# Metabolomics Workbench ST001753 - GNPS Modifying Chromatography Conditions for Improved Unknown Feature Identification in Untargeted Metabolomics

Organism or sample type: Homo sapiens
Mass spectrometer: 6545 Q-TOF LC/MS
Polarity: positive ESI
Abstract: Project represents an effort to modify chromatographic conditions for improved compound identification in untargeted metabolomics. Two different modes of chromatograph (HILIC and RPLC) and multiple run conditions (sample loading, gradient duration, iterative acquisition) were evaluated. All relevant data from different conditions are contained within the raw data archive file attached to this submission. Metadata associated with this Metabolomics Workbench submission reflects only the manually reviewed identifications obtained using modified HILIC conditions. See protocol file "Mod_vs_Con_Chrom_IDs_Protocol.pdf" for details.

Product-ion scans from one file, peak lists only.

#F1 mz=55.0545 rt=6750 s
strong (>30%): 53.939 54.937
weak (<5%): 54.968

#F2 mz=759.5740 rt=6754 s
strong (>30%): 184.073 759.569
medium (5-30%): 124.998 185.076 356.163
weak (<5%): 350.864 475.327 554.925 572.883 624.064

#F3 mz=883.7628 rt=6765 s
strong (>30%): 883.764
medium (5-30%): 60.082 573.470 851.685
weak (<5%): 83.062 121.099 221.113 294.174 371.240 488.862 516.857 567.524 577.520 599.483 599.635 602.506 611.734 624.494 659.410 679.666 713.548 784.799 810.633 823.696 850.065 854.994 860.525 865.813 866.693

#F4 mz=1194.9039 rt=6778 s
strong (>30%): 625.517 766.535 1194.902
medium (5-30%): 430.902 570.401 626.513 767.508 835.448 1128.787
weak (<5%): 44.052 174.946 226.957 336.921 394.193 611.518 612.758 625.843 765.525 766.402 766.469 767.658 769.949 990.612 1081.389 1187.519

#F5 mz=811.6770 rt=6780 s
strong (>30%): 184.072 811.676
medium (5-30%): 219.967 627.524
weak (<5%): 149.133 214.128 226.951 388.285 466.979 495.438 556.840 613.601 629.186 645.074 645.428 733.744 767.788

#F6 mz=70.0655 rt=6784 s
strong (>30%): 42.006 42.034 43.054 68.049 70.066
weak (<5%): 68.066

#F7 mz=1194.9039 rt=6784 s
strong (>30%): 625.513 766.532 1194.897
medium (5-30%): 74.096 142.027 164.008 226.948 228.954 339.290 340.285 371.757 566.869 626.520 764.515 767.532 887.569 1093.246 1186.435
weak (<5%): 165.088 570.389 593.373 626.138 718.881 765.517 768.331 875.712 998.350 1059.759 1075.653 1103.647

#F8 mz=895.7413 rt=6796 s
strong (>30%): 46.066 895.735
medium (5-30%): 201.165 597.491 600.503 878.726
weak (<5%): 135.112 283.019 286.223 333.243 377.902 498.823 581.540 598.485 601.517 603.524 766.622 779.518 879.707

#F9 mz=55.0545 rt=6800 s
strong (>30%): 40.031
weak (<5%): 40.051

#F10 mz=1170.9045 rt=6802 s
strong (>30%): 601.515 742.539 1170.900
medium (5-30%): 165.091 213.111 570.384 602.521 743.546
weak (<5%): 217.115 429.363 430.896 444.282 741.252 742.458 780.540 959.910 1120.361 1147.843 1168.092 1168.915

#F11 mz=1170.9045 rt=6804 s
strong (>30%): 601.519 742.536 1170.901
medium (5-30%): 165.087 570.388 602.507 743.538 823.680
weak (<5%): 89.059 122.099 292.959 369.123 568.357 601.408 601.807 602.121 608.887 716.034 742.447 743.055 743.167 977.673 1039.743 1065.059 1105.352 1160.965

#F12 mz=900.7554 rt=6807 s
strong (>30%): 100.112
weak (<5%): 46.065 83.084 101.117 362.920 668.831 799.781 812.469 832.593

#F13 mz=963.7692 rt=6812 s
strong (>30%): 57.071 100.112 404.920 416.971 903.741 904.746
medium (5-30%): 109.105 113.113 176.149 212.967 238.781 287.230 461.181 575.490 597.469 599.501 621.474 652.532 654.549 662.817 760.061 781.882 796.625 808.556 895.729 903.450 904.665 904.965
weak (<5%): 446.892 782.817 875.739 904.576 947.314

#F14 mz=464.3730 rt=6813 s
strong (>30%): 46.066
medium (5-30%): 64.977 184.065 187.087 280.963 323.841 383.840 399.833 413.839 438.214 448.321
weak (<5%): 74.054 90.973 246.228 270.902 305.106 324.157 342.853 353.827 367.802 389.872 432.364

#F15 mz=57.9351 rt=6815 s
strong (>30%): 57.935
medium (5-30%): 42.034
weak (<5%): 43.041 55.935 56.050

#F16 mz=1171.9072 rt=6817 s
strong (>30%): 601.520 602.517 742.539 743.539 1171.898
medium (5-30%): 246.993 266.257 477.211 743.496 841.711 1036.441 1077.115
weak (<5%): 570.388 571.392 601.040 744.039 744.191 745.018 745.557 807.217 843.232 949.425 992.801 1012.034 1064.834 1067.901

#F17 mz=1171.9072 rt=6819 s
strong (>30%): 601.518 602.526 743.539 1171.903
medium (5-30%): 226.951 366.157 570.388 571.396 603.524 742.542
weak (<5%): 95.088 142.034 165.089 514.829 602.676 603.298 604.114 738.270 744.543 744.618 823.556 1021.751 1155.931

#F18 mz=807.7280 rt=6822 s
strong (>30%): 69.071 111.115 184.072 507.441 508.431 509.459 510.457 520.443 522.457 536.469 550.485 561.485 562.487 590.520 807.725
medium (5-30%): 78.042 85.101 146.979 186.074 211.207 226.948 245.220 362.924 495.440 519.430 520.407 521.450 534.459 535.471 547.474 548.475 564.492 603.506 607.491 669.848 749.502

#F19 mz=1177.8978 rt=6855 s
strong (>30%): 748.527 749.527 1177.894
medium (5-30%): 142.026 145.100 165.089 280.272 364.261 365.269 385.272 386.275 431.371 570.395 607.497 608.506
weak (<5%): 79.055 102.061 429.365 441.331 508.283 509.282 731.530 748.680 749.792 750.375 750.487 750.537 750.572 750.637 859.743 980.002 1142.951 1145.958

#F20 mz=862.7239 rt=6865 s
strong (>30%): 551.501
medium (5-30%): 74.097 551.448 552.510 575.503 589.480
weak (<5%): 60.082 71.086 95.085 121.101 249.067 277.208 313.272 590.487 620.468 845.715

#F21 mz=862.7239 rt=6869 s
strong (>30%): 551.500
medium (5-30%): 552.507 575.503 589.475
weak (<5%): 57.070 71.085 83.086 85.101 109.101 197.081 313.273 574.026 730.594 845.717 846.716

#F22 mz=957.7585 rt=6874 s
strong (>30%): 957.750
medium (5-30%): 97.064 130.159 322.127 645.854 941.727
weak (<5%): 131.160 429.085 455.397 487.856 575.492 599.506 601.515 603.264 604.529 608.857 625.511 649.421 652.542 658.926 677.499 728.938 746.532 804.546 823.662 840.816 841.816 881.750 889.678 889.877 905.984 908.679 913.559 939.835 941.560 943.143

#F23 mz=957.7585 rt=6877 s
strong (>30%): 957.750
medium (5-30%): 130.158 131.116 262.211 286.983 308.187 685.907 829.537 941.715
weak (<5%): 261.181 285.253 339.279 341.301 363.417 393.447 447.228 529.761 549.852 573.482 603.530 640.750 651.503 672.610 675.482 753.059 773.677 780.554 829.579 835.553 840.802 881.981 888.753 894.117 900.699 912.468 939.603

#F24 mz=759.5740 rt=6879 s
strong (>30%): 184.072 759.570
medium (5-30%): 83.086 98.986 185.079
weak (<5%): 104.108 125.001 186.075 281.046 284.270 345.288 383.325 505.107 671.443

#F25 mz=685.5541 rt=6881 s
strong (>30%): 685.551
medium (5-30%): 317.206 431.083
weak (<5%): 46.064 47.070 73.046 90.979 140.064 221.080 226.954 259.240 315.194 318.209 328.154 336.922 370.353 371.358 429.079 446.037 463.214 463.244 472.096 539.026 560.977 624.370

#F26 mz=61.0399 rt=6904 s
strong (>30%): 44.014
medium (5-30%): 43.019 43.030 44.050
weak (<5%): 44.229

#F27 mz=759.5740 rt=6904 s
strong (>30%): 184.072 759.574
medium (5-30%): 185.077
weak (<5%): 60.079 204.112 207.031 344.136 446.899 467.028 503.443 504.109

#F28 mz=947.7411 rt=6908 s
strong (>30%): 46.065 121.050
medium (5-30%): 47.069 96.089 430.904 468.381 608.876 619.468 811.586
weak (<5%): 117.067 226.951 282.238 540.889 577.520 598.474 623.490 684.642 691.464 743.846 820.511 883.719 883.790 902.853 932.425

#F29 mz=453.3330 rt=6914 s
strong (>30%): 187.035 318.790 453.333
medium (5-30%): 69.069 229.803 262.855 289.788 363.788 379.776 408.785
weak (<5%): 248.917 273.794 274.792 317.884 319.219 319.786 421.251 421.299

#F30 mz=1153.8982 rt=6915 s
strong (>30%): 361.276 364.258 724.523 725.528 1153.896
medium (5-30%): 69.034 226.950 267.120 362.276 365.259 430.899 502.287 571.388 583.509 584.510 590.896 726.520 949.748 1050.404 1137.994
weak (<5%): 97.065 164.149 203.179 227.215 310.964 566.493 708.517 713.186 726.446 816.232 1028.744

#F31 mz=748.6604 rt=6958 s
strong (>30%): 46.066
medium (5-30%): 349.210 369.348 381.236 717.131
weak (<5%): 149.130 175.148 217.161 233.220 381.296

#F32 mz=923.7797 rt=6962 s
strong (>30%): 46.066
medium (5-30%): 645.487
weak (<5%): 47.063 55.054 57.069 109.100 149.133 261.213 351.226 378.913 595.451 909.217

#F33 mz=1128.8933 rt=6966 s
strong (>30%): 700.524 1128.888
medium (5-30%): 44.050 125.128 263.233 337.271 338.272 364.266 559.511 570.382 701.519 968.461
weak (<5%): 142.025 226.948 301.209 438.299 460.279 560.507 561.471 721.113 751.247

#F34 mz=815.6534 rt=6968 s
strong (>30%): 815.654
medium (5-30%): 123.113 184.073 211.206 462.073 799.966
weak (<5%): 184.111 358.308 462.114 523.115 544.335 545.460 603.514 617.579 629.528 681.488 704.770 729.384 756.568 777.086 777.901 777.959 784.385

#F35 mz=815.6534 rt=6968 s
strong (>30%): 815.652
medium (5-30%): 71.085 95.085 184.075
weak (<5%): 106.967 185.075 226.953 337.113 401.203 601.338 611.828 626.522 634.792 674.506 702.566 755.305

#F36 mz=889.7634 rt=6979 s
strong (>30%): 577.518 578.519
medium (5-30%): 74.097 579.524 872.742
weak (<5%): 100.110 277.213 302.211 382.300 576.496 590.485 615.491 616.495 754.801 873.737

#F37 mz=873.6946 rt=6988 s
strong (>30%): 46.065 873.691
weak (<5%): 47.069 57.071 83.085 98.094 158.964 263.232 351.227 574.489 576.494 795.557 805.554

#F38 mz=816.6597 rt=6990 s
strong (>30%): 816.652
medium (5-30%): 184.073
weak (<5%): 46.987 113.128 185.072 227.196 285.242 297.313 405.412 575.129 661.921 732.502 788.601 790.501

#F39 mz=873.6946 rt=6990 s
strong (>30%): 46.066 873.689
weak (<5%): 74.097 96.089 151.149 545.443 573.493 578.527 600.492 601.498 602.510 617.448 645.485

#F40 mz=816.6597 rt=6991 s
strong (>30%): 816.652
medium (5-30%): 87.047 184.074 612.827
weak (<5%): 40.962 227.217 239.195 300.257 398.896 536.474 541.901 546.672 585.545 587.491 612.887 627.531 634.563 649.002 649.906 750.527 782.498
